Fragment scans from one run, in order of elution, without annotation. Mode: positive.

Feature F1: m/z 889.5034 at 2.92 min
111.0449:4 155.1089:2 159.0801:4 159.1193:4 175.0768:4 193.0862:10 199.1116:3 201.1257:3 211.1103:4 217.1226:6 229.1200:3 235.1325:4 247.1334:16 248.1318:4 265.1438:100 266.1475:15 267.1545:3 283.1530:4

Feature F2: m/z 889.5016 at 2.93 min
111.0422:6 155.1042:5 159.1147:4 181.0465:4 183.1152:4 187.1109:9 189.0956:6 193.0867:15 201.1247:4 211.1154:6 217.1263:6 229.1241:7 247.1332:14 249.1140:5 265.1450:100 266.1480:17 267.1408:4 605.2248:6

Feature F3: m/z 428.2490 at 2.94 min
98.9835:17 115.0549:18 124.9971:36 145.0646:21 147.0827:18 159.0820:17 173.0925:19 184.0727:100 186.0683:21 188.1122:19 209.0774:30 219.1009:25 233.1143:17 239.1189:17 251.1247:23 265.1380:27 425.2187:26 426.2226:20

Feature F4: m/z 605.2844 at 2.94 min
151.0460:36 211.0725:41 265.1413:41 267.1549:88 295.1547:40 319.1075:40 323.1472:38 325.1484:47 325.1609:38 335.1613:48 343.0970:38 351.1660:38 353.1938:69 363.1419:49 365.1366:100 415.1295:39 590.2073:79 605.2923:40

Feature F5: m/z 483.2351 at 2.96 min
137.0688:19 149.0661:17 155.0837:18 187.0917:17 212.0886:20 224.1068:17 225.1249:38 265.1026:16 265.1581:17 267.1727:38 281.1514:22 283.1718:36 285.1258:16 297.1337:24 297.1909:15 298.1248:16 349.2044:16 481.2962:100

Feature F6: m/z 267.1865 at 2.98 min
115.0615:100 116.0700:82 117.0757:35 128.0703:64 129.0765:53 130.0855:32 131.0919:31 132.0634:26 141.0784:56 144.0670:56 158.0809:42 159.0932:47 161.0685:45 167.0782:30 175.0872:28 189.0662:27 203.0805:40 204.0896:28

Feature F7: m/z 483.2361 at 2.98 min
115.0610:10 122.0425:12 129.0817:12 137.0679:39 184.0820:14 193.0767:17 221.0750:14 225.1230:21 237.1081:13 239.1472:13 253.1528:11 265.1560:18 267.1716:21 281.1555:17 283.1677:12 285.1253:16 297.1294:16 481.2902:100

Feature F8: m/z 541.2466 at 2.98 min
141.1014:34 151.0466:100 175.0470:44 181.0588:50 205.0604:40 265.1560:39 267.1725:66 281.1522:81 283.1689:78 284.1748:30 295.1253:50 295.1340:70 295.1677:63 297.1431:30 297.1844:67 323.1634:93 539.2303:34 539.2913:32

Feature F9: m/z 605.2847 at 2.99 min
267.1725:99 279.1392:44 283.1650:41 307.1317:100 307.1649:56 309.1498:70 321.1501:54 323.1833:43 325.1806:60 333.1554:50 333.1824:42 351.1816:42 353.2213:48 365.1684:87 367.1354:42 447.2160:49 485.2211:68 602.3458:48

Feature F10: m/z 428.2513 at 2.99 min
104.1156:18 107.0897:26 121.0737:12 125.0080:19 143.0930:13 145.0730:15 166.0728:25 173.1089:19 174.0791:11 184.0851:100 201.1048:12 225.1261:27 233.1289:24 245.1580:13 267.1707:14 283.0799:12 292.1618:14 425.2385:15

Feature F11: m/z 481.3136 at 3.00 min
137.0627:73 149.0628:30 158.0722:33 163.0753:44 167.0717:31 205.0870:31 222.0804:32 225.0856:31 229.0834:32 237.0910:30 251.0735:37 253.0872:64 265.0823:37 265.1425:37 267.1552:100 281.1384:46 283.1523:47 445.1849:38

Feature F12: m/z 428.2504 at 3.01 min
98.9822:8 104.1056:9 125.0005:20 137.0927:7 145.0643:6 148.0877:6 166.0631:10 169.0613:7 173.0920:7 181.0983:7 184.0736:100 189.0919:6 207.0971:6 233.1200:7 251.1322:6 267.1591:12 281.1320:7 425.2047:6

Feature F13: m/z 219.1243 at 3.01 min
115.0542:63 116.0612:28 128.0628:39 129.0685:44 131.0484:45 141.0687:39 145.0654:31 146.0778:31 155.0606:24 157.0635:50 158.0726:29 159.0462:25 173.0571:24 174.0659:100 175.0731:21 186.0708:45 201.0921:20 203.0627:24

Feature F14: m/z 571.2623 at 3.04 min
108.0231:5 137.0584:7 147.0466:5 153.0543:14 167.0683:12 181.0499:100 182.0546:11 199.0623:5 267.1573:9 268.1541:5 271.1115:7 283.1464:5 323.1449:6 325.0931:7 325.1596:14 326.1575:9 337.1629:6 569.3121:10

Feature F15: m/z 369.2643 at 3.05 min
91.0628:39 119.0930:43 123.0916:35 135.0898:33 151.0779:31 173.1519:30 207.8446:29 211.1093:36 211.1338:30 213.0644:42 220.0896:35 313.0265:29 349.1875:45 349.2261:29 350.1838:31 351.2422:60 367.2027:100 367.2416:61

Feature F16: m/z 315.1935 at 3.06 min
103.0652:12 105.0427:22 107.0574:16 116.0678:12 129.0787:16 141.0818:18 152.0722:12 153.0789:11 165.0846:18 179.0934:10 199.0910:13 211.0918:100 212.0951:14 219.0959:11 225.1097:17 237.1099:33 241.1042:12 279.1614:18

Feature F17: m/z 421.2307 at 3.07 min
123.0523:18 129.0767:19 158.0846:17 159.0925:23 161.0793:14 167.0847:87 168.0856:15 174.0886:14 181.0860:18 187.0868:13 189.0812:40 209.1295:14 219.1186:18 221.1322:19 249.1300:71 269.1281:16 290.1842:100 419.2142:23

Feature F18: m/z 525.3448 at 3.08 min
137.0638:23 174.0817:39 181.0643:37 189.1078:31 191.1220:41 201.1064:28 219.1186:100 265.1604:54 267.1771:38 268.1838:26 281.1584:79 282.1605:27 283.1736:54 291.1465:25 295.1743:23 321.1993:25 323.1694:29 349.2345:24

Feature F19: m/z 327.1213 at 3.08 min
97.0719:12 103.0620:15 105.0414:15 107.0565:13 115.0634:26 121.0372:14 123.0557:14 147.0565:53 148.0586:13 159.0612:12 163.0519:21 169.0758:13 175.0531:100 176.0619:13 177.0677:16 187.0592:11 189.0684:26 325.1872:11

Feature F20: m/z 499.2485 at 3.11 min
107.0560:17 123.0470:17 125.0621:18 149.0671:24 151.0391:65 153.0507:20 154.0579:22 175.0765:21 181.0483:100 185.0885:23 211.0753:22 226.0984:16 255.1601:21 267.1552:86 275.1214:16 279.1272:17 295.1076:19 497.2463:21

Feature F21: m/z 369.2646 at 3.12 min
105.0689:30 123.0415:21 124.0900:20 126.0708:21 143.0863:30 145.1018:28 158.1071:20 161.0937:22 201.0993:21 207.0968:22 209.1143:19 211.1321:40 349.1902:27 351.2138:83 351.2698:25 353.1731:20 367.1778:96 367.2075:100

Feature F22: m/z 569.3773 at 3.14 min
123.0773:36 151.0425:53 158.0746:38 167.0680:46 181.0497:78 219.1142:49 267.1585:62 281.1030:36 283.1486:45 297.1679:65 307.1489:100 309.1670:45 310.1442:37 311.1487:42 315.1677:36 323.1424:83 325.2089:46 339.1747:42

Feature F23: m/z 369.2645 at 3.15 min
91.0542:21 103.0474:18 140.9872:20 143.1345:18 147.0507:25 148.0483:18 149.0919:20 165.1168:18 175.0930:19 191.8723:24 209.1172:27 211.0252:20 249.1407:25 268.1631:19 349.2023:26 351.1797:22 351.2130:65 367.2086:100

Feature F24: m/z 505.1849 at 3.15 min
94.0712:13 121.1020:42 177.1628:100 178.1654:13 181.0527:16 195.1705:18 197.0857:15 213.1878:15 247.1002:21 263.1250:13 265.1026:27 265.1397:31 267.1573:24 277.0988:21 281.1340:24 283.1437:18 321.1384:16 323.1451:20

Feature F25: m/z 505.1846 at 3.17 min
107.0854:26 109.0671:22 121.0991:32 131.0854:19 137.0972:36 149.1317:24 159.0087:21 165.1269:25 177.1641:93 181.0506:27 191.1450:31 195.1749:42 209.1527:35 223.1005:20 265.1063:32 265.1150:32 265.1418:100 279.1530:25

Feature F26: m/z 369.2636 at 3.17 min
99.0439:17 109.0636:16 119.0846:21 123.0425:13 133.1076:19 136.0505:42 141.0723:12 148.0501:89 149.0588:34 150.0976:12 162.0651:25 165.0884:21 167.0851:13 218.1282:100 219.1330:29 236.1374:75 237.1481:13 367.2070:76

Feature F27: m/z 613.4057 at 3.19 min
109.0616:25 151.0367:25 154.0621:29 181.0508:100 251.1227:24 253.1420:24 267.1576:41 307.1559:36 323.1480:30 351.1826:69 353.1532:27 353.1959:58 354.1799:28 355.1684:28 355.2071:33 367.1657:47 367.2114:36 369.2236:65

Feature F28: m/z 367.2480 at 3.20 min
123.0804:31 131.0823:39 133.1060:34 135.0816:55 148.0482:100 149.0540:43 160.1015:31 162.0638:42 175.0732:57 181.0878:32 218.1290:73 236.1419:47 263.1417:31 309.1658:53 349.1950:74 351.2199:67 365.1467:40 365.1940:72

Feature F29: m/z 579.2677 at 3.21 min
145.0672:15 167.0707:100 168.0763:9 173.0601:32 173.0793:12 181.0500:37 233.0794:14 267.1568:56 268.1611:9 291.1147:9 309.1542:10 333.1346:14 335.1522:27 337.1706:13 339.1758:13 387.1466:28 417.1509:10 577.1950:13

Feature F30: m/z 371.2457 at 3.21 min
99.9823:10 105.0706:17 107.0841:15 121.0631:13 122.0342:10 133.0999:29 136.0851:12 137.0973:16 143.0811:13 144.0450:9 159.0798:12 167.0321:11 209.1148:11 228.0885:10 297.1721:17 351.2126:27 369.2220:100 369.2805:10

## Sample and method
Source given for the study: LapTop
Instrument: maXis
Study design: 47 runs from 96-well plate positions, measured on a maXis instrument.
Study: LapTop v2
